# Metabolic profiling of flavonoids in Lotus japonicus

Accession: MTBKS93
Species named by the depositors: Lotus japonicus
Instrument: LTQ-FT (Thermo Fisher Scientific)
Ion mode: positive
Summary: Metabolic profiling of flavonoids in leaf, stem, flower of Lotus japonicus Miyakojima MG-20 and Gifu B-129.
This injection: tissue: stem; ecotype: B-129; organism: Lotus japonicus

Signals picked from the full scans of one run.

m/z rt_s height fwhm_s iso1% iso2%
249.2059 1503 3.6e4 11 - -
757.3749 1503 2.5e4 7 39 -
271.1878 1503 1.8e4 8 - -
387.1256 1504 4.6e4 9 - -
570.3116 1504 1.8e4 9 - -
540.6172 1504 3.2e4 5 - -
403.0993 1504 2.3e4 8 - -
266.2323 1505 3.9e4 7 - -
305.5803 1506 1.7e4 4 - -
277.1386 1507 5.6e4 3 - -
379.0375 1508 2.1e4 5 - -
382.1706 1509 3.0e4 9 - -
1140.6026 1509 4.3e4 3 - -
930.2440 1510 2.2e4 7 - -
249.2058 1512 3.7e4 12 - -
378.0348 1513 5.5e4 8 - -
271.1877 1513 1.7e4 5 - -
406.1342 1514 4.0e4 11 20 -
260.1124 1517 7.4e4 4 - -
266.2323 1518 3.6e4 3 - -
266.2323 1521 3.0e4 5 - -
378.0348 1522 5.4e4 7 - -
611.1519 1523 4.7e4 3 - -
249.2058 1525 3.4e4 8 - -
569.8260 1526 1.7e4 20 - -
610.1698 1527 1.7e4 8 - -
277.1391 1528 6.1e4 2 - -
380.0311 1528 5.0e4 5 - -
611.1491 1528 4.9e4 3 - -
378.0347 1528 5.4e4 5 - -
249.2058 1529 3.2e4 5 - -
413.0183 1530 2.3e4 4 - -
550.8481 1530 1.7e4 41 - -
378.0349 1531 6.0e4 14 - -
405.0225 1531 2.3e4 13 - -
373.0726 1531 1.8e4 9 - -
389.0502 1532 3.9e4 13 - -
249.2058 1532 3.3e4 6 21 -
718.2914 1533 1.6e4 7 - -
266.2324 1534 3.4e4 11 - -
610.2690 1535 3.7e4 3 - -
363.1398 1535 2.5e4 11 - -
376.0379 1536 6.9e4 52 - -
373.0724 1536 1.9e4 6 - -
935.4024 1538 6.8e4 7 87 -
266.2323 1538 3.3e4 4 - -
943.9147 1538 2.0e4 6 - -
810.3947 1538 6.8e4 2 - -
387.1245 1538 3.9e4 6 - -
404.0169 1538 2.2e4 3 - -
550.8475 1539 1.7e4 6 - -
455.1171 1539 3.0e4 5 - -
318.1180 1540 4.3e4 6 22 -
433.1339 1540 3.5e4 9 22 -
266.2324 1541 3.0e4 5 - -
318.1180 1542 3.2e4 3 29 -
382.1707 1543 4.5e4 9 17 -
387.1260 1543 3.0e4 6 - -
403.0999 1543 1.9e4 9 - -
377.0391 1544 2.8e4 3 - -
266.2323 1546 3.6e4 6 - -
277.1390 1548 2.8e4 4 - -
249.2059 1549 3.6e4 11 - -
444.2073 1549 3.0e4 9 - -
550.8480 1549 1.8e4 21 39 -
271.1877 1550 1.9e4 11 - -
266.2324 1554 3.7e4 8 15 -
565.2488 1555 1.9e4 7 - -
249.2056 1556 3.1e4 3 - -
379.8894 1557 4.4e4 3 - -
814.9870 1558 2.6e4 19 - -
611.2882 1559 2.2e4 7 - -
569.8263 1560 1.8e4 37 - -
1126.6309 1561 2.0e4 2 - -
449.0973 1562 6.1e4 5 - -
271.1878 1562 1.8e4 9 - -
1101.6549 1564 1.7e4 8 - -
266.2324 1565 3.6e4 5 - -
818.9816 1566 1.7e4 35 - -
378.0348 1567 5.2e4 9 - -
249.2059 1567 3.5e4 17 - -
377.0400 1567 2.6e4 5 - -
271.1877 1568 1.8e4 6 - -
579.1493 1570 4.0e4 10 36 -
266.2323 1570 3.6e4 4 - -
454.1700 1570 1.7e4 3 - -
376.0378 1572 5.1e4 7 - -
224.5537 1573 1.8e4 6 - -
1140.6000 1573 6.2e4 4 - -
271.1888 1574 7.9e4 3 - -
610.2742 1574 3.3e4 4 - -
277.1373 1575 4.8e4 4 - -
249.2058 1576 3.0e4 5 - -
224.5537 1577 2.5e4 5 - -
550.8481 1577 1.8e4 23 - -
376.0379 1578 5.8e4 8 - -
266.2323 1578 4.6e4 8 17 -
559.3615 1578 2.5e4 10 71 -
1159.7481 1579 1.1e5 6 73 -
378.0349 1579 5.4e4 13 - -
